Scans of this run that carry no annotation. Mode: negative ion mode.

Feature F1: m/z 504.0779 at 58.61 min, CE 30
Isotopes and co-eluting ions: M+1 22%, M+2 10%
430.0777	999
146.9375	454
448.0872	398
388.0297	328
345.9841	282
303.9376	216
431.0779	202
261.8888	180
312.9863	176
449.0881	174
476.0815	173
190.9273	165
353.0164	120
389.0327	100

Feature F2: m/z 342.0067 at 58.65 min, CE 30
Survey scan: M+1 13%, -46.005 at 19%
146.9369	999
183.9118	795
313.0544	785
295.0424	692
251.0540	524
102.9470	372
267.0477	356
181.8962	277
223.0574	269
136.9084	246
207.0625	244
190.9277	227
314.0547	218
166.9088	209

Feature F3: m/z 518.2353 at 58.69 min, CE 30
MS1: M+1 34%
415.2321	999
473.2363	856
385.2587	743
429.2477	735
518.2343	452
416.2369	370
443.2247	275
470.7850	209
365.8907	206
225.8783	201
175.9369	199
157.8156	180
153.1395	174
59.9584	155

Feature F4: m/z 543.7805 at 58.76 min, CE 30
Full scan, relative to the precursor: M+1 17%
235.9254	999
357.7308	530
408.4545	496
169.8182	489
287.2111	487
364.1269	469
172.0260	421
363.7189	420

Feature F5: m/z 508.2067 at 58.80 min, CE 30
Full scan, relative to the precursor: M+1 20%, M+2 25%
419.2201	999
463.2083	241
440.9202	178
146.9363	174
366.2989	135
152.1376	131
340.9893	129
85.0818	124
276.0135	124
169.9985	122

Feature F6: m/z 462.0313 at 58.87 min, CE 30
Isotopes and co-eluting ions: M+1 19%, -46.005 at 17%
388.0298	999
345.9824	557
261.8898	519
406.0383	501
303.9369	344
369.0148	303
326.9662	155
269.9271	144
243.8793	142
310.9689	138
139.0894	122
154.9712	120

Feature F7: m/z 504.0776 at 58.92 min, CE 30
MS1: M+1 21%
430.0775	999
146.9376	636
345.9837	503
448.0863	372
388.0310	356
190.9274	289
261.8908	255
102.9474	221
303.9373	192
431.0785	188
412.0659	182
243.8794	173
476.0762	159
103.9186	141

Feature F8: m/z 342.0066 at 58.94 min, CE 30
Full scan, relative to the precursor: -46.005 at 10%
146.9371	999
313.0536	982
295.0425	856
183.9117	812
267.0480	789
251.0538	698
102.9471	519
296.0451	437
181.8963	433
223.0578	429
103.9185	354
207.0628	326
190.9268	304
166.9095	257

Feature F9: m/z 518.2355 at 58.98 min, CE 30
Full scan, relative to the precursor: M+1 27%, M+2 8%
415.2355	999
385.2574	834
429.2480	772
473.2362	610
518.2336	599
416.2372	493
386.2600	258
406.7962	256
194.8807	249
310.7877	244
298.0500	210
160.1292	197
103.9183	183
73.8816	174

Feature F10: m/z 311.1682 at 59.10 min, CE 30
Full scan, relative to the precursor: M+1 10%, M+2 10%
311.1683	999
115.9191	201
183.0108	99
223.8719	75
232.1648	69
75.1077	64
51.9459	51

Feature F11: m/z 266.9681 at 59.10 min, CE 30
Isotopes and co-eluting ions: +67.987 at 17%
61.9870	999
103.9186	846
183.0049	210
152.9989	133
107.9944	121
201.2578	112
111.1087	110
61.0890	105

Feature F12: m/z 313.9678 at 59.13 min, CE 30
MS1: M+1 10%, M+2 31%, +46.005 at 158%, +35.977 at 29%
244.9342	999
267.0482	877
197.1072	706
61.9869	618
225.1362	555
279.3076	553
105.8682	483

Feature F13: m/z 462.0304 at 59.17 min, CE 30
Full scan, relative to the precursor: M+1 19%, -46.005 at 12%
388.0301	999
261.8901	376
406.0395	331
345.9852	331
303.9364	249
310.9696	137
389.0336	117
98.8606	111
326.9640	108
243.8798	104
369.0131	103
170.1548	97
269.7895	96
146.9367	94

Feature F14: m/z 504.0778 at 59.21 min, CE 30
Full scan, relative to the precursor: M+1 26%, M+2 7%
430.0768	999
146.9371	526
448.0850	516
345.9830	467
261.8902	318
388.0286	280
190.9274	257
102.9469	217
431.0784	200
284.9171	145
449.0861	138
328.7645	137
428.0675	134
354.1679	130

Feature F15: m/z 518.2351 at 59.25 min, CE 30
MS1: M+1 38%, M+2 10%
385.2582	999
415.2307	865
429.2458	639
473.2372	487
416.2368	294
477.5489	239
411.1890	235
386.2536	232
388.4572	225
384.0370	200
122.8918	196

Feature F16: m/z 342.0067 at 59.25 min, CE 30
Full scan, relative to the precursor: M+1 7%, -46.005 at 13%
313.0533	999
146.9369	917
183.9123	778
251.0529	717
295.0427	615
102.9473	562
267.0472	491
223.0578	387
314.0561	358
190.9272	304
136.9082	289
166.9092	250
225.9591	243
181.8954	236

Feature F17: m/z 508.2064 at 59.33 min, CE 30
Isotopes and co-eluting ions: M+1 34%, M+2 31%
419.2202	999
508.2065	392
463.2055	380
269.9114	251
420.2204	249
450.2062	227
440.9182	216
371.8538	187
105.8496	167
415.3973	166
146.9373	162
193.8774	160
57.0100	147

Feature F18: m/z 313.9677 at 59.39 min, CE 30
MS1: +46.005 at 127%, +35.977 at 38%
244.9334	999
61.9869	733
267.0471	601
282.8523	493
83.1096	444
164.8166	438

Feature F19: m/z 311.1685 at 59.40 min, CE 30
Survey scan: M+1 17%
311.1679	999
115.9193	138
158.9751	81
183.0103	72
132.9386	71
276.9617	71
244.9308	68
237.0061	63
124.0352	60

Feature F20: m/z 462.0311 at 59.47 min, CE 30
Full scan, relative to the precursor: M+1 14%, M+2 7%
388.0311	999
261.8897	496
345.9832	482
303.9376	387
406.0416	382
389.0294	317
370.0170	211
434.0331	201
369.0106	194
103.9186	154
352.9827	145
354.9963	127
195.9919	123
326.9675	114

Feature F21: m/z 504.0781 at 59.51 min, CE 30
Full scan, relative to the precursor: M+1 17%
430.0762	999
448.0851	407
146.9371	381
345.9825	354
190.9270	262
388.0294	251
261.8899	189
353.0183	158
303.9361	146
431.0786	145
339.0029	122
241.8640	117
243.8779	113
143.1814	102

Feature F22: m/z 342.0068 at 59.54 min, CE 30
91.5728	999
91.5781	634
265.5907	516
325.4168	497
300.5608	478
322.6386	443
68.6953	394
100.2404	394
83.5569	392
61.6901	388
52.2866	383
74.4174	360
52.2836	323

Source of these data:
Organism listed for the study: Reticulitermes speratus
MS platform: Q Exactive
Run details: sex: male; isolate: PKMC_MT548; organism: Reticulitermes speratus; tissue: Primary king midgut content
Repository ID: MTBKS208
